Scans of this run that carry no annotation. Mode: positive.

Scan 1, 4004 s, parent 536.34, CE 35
518.29 100
344.22 9
519.22 5
522.35 5
447.47 5
451.48 3
473.06 3

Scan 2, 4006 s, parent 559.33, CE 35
541.36 100
523.30 76
540.73 18
505.21 12
487.38 3

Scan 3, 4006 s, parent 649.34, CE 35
632.21 100
633.61 37
358.45 30
474.51 27
576.63 24
631.50 23
560.32 22
583.15 21
605.50 21
565.33 21
586.56 18
524.91 16
469.53 15
614.33 15
433.45 14
208.23 13
518.46 11
607.33 10
561.07 10
542.45 10
383.36 9
227.17 9

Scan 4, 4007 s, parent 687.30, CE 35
669.38 100
668.52 55
511.35 38
524.70 28
525.43 28
643.34 25
670.50 24
455.14 20
650.48 18
659.45 16
632.38 16
507.30 15
651.50 13
589.52 13
628.17 13
658.57 12
203.08 11
541.58 10
367.42 9
493.17 9
581.10 9
442.32 9

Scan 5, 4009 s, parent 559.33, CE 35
541.21 100
523.29 58
505.34 10

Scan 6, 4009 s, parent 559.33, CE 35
542.25 100
524.38 59
541.20 37
523.31 26
506.23 25
505.30 9
487.63 4
469.54 3
493.35 3
478.68 3

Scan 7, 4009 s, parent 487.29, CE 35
469.18 100
375.03 37
470.38 33
252.94 29
451.17 26
394.92 24
438.00 23
381.46 22
215.38 17
289.75 17
457.32 16
413.02 16
445.67 15
397.23 14
467.06 13
331.16 13
318.73 13
391.47 12
315.37 12
443.69 11
471.40 11
344.12 11

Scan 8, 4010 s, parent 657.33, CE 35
511.30 100
275.21 66
495.27 58
493.40 45
291.11 33
640.42 18
639.52 17
437.30 16
203.31 16
204.07 14
218.99 14
220.02 11
454.33 10
638.86 8
598.74 6
477.25 5
438.33 5
292.32 4

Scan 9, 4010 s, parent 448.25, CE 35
307.25 100
430.15 7

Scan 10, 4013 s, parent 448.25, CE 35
307.27 100
430.15 7

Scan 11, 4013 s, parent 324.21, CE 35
268.12 100

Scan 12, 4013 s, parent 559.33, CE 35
542.32 100
524.31 88
541.48 67
523.27 22
506.08 12
505.21 7
514.34 5
551.38 5
184.01 4
529.35 3
488.27 3
331.02 3
506.69 3

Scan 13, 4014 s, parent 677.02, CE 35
658.55 100
659.40 49
505.30 25
447.11 17
578.16 16
513.77 16
630.20 16
533.42 14
499.30 14
559.15 13
461.40 12
575.49 12
438.92 12
590.69 11
625.57 11
239.99 10
640.29 10
512.22 10
448.30 10
413.08 10
309.03 9
631.67 9

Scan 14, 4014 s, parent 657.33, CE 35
511.38 100
275.21 69
493.38 59
495.34 57
291.15 37
204.17 24
220.14 22
639.48 17
640.35 15
219.10 13
437.26 11
203.22 8
512.58 5
477.25 5
559.44 5
454.31 5
597.53 4
292.28 4
421.29 4
391.21 3

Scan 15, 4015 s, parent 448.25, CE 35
307.27 100
430.26 5

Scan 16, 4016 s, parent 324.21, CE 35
268.13 100
212.08 3

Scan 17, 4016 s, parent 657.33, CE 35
511.27 100
275.22 65
493.40 57
495.34 54
291.10 48
639.37 28
437.32 23
204.14 22
220.10 15
640.34 14
219.16 8
203.28 7
494.67 6
638.73 6
438.09 5
621.33 5
477.37 4
276.12 4
292.21 4
641.46 3
421.35 3

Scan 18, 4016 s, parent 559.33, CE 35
542.36 100
524.37 52
541.40 48
523.60 16
506.33 10
505.34 8

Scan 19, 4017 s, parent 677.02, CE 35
659.41 100
658.32 86
589.08 58
542.35 55
649.52 51
497.21 39
578.41 36
630.23 35
609.68 33
505.44 29
641.38 28
475.58 27
612.72 26
486.74 24
311.31 22
419.42 22
484.20 22
318.45 21
523.36 21
516.99 20
489.29 19
533.26 17

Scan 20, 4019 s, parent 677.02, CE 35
658.40 100
659.30 34
486.62 17
579.46 16
632.12 15
613.24 15
342.88 14
640.91 13
577.55 12
439.23 11
657.05 11
397.18 11
497.54 10
598.35 10
633.39 10
572.64 10
607.93 10
525.29 9
517.23 9
519.41 8
576.77 8
601.34 8

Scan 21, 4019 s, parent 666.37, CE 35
648.23 100
325.18 42
656.81 23
486.49 21
630.13 18
232.96 18
582.15 15
649.09 14
391.18 13
487.31 12
343.19 11
622.20 11
620.44 11
602.09 11
604.52 11
584.83 10
497.71 10
235.15 10
489.15 9
506.27 9
608.55 8
568.66 8

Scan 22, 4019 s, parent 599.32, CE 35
581.34 100
582.42 21
555.30 8
513.34 5
571.36 3

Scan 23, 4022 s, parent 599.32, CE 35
581.36 100
582.37 18
555.33 7
513.45 4
571.43 4

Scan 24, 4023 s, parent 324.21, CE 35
268.13 100

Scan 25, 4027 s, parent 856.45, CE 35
766.22 100
838.36 87
757.05 69
697.83 54
798.29 45
652.31 43
820.08 42
811.52 42
597.58 33
534.01 33
821.15 33
837.31 32
659.28 29
555.26 27
813.56 26
758.53 24
675.47 23
770.11 23
619.71 23
776.10 22
793.10 22
714.18 20

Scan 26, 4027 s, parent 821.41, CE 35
802.71 100
479.34 80
461.44 56
335.27 53
497.35 49
443.41 43
351.26 35
640.42 30
369.36 29
261.21 24
803.41 19
353.36 19
659.43 17
275.45 17
387.52 15
377.33 14
729.28 14
567.46 14
596.40 14
419.45 14
341.35 14
656.66 14

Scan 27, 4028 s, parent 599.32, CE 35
581.34 100
582.42 20
555.46 4
571.38 4
513.40 4

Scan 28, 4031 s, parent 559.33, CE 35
541.22 100
523.35 67
505.34 12

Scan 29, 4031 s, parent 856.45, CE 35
838.38 100
837.45 29
568.21 19
571.07 17
693.92 16
688.94 14
596.53 14
737.56 11
724.67 11
797.89 9
352.79 8
367.31 8
820.87 7
826.46 5
839.59 5
499.91 5
684.11 5
669.63 5
794.22 4
659.62 4
758.12 4
293.10 4

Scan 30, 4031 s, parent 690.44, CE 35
672.43 100
644.56 31
599.48 19
673.48 10
412.24 6
384.37 6
430.31 6
335.28 5
310.28 5
646.50 4
338.29 3
610.54 3

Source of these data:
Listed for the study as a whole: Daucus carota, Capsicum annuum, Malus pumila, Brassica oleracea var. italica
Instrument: LTQ-FT (Thermo Fisher Scientific)
Sample: tissue: stalk and floret; isolate: KDRI2022_SE62_KP002; organism: Brassica oleracea var. italica
Project: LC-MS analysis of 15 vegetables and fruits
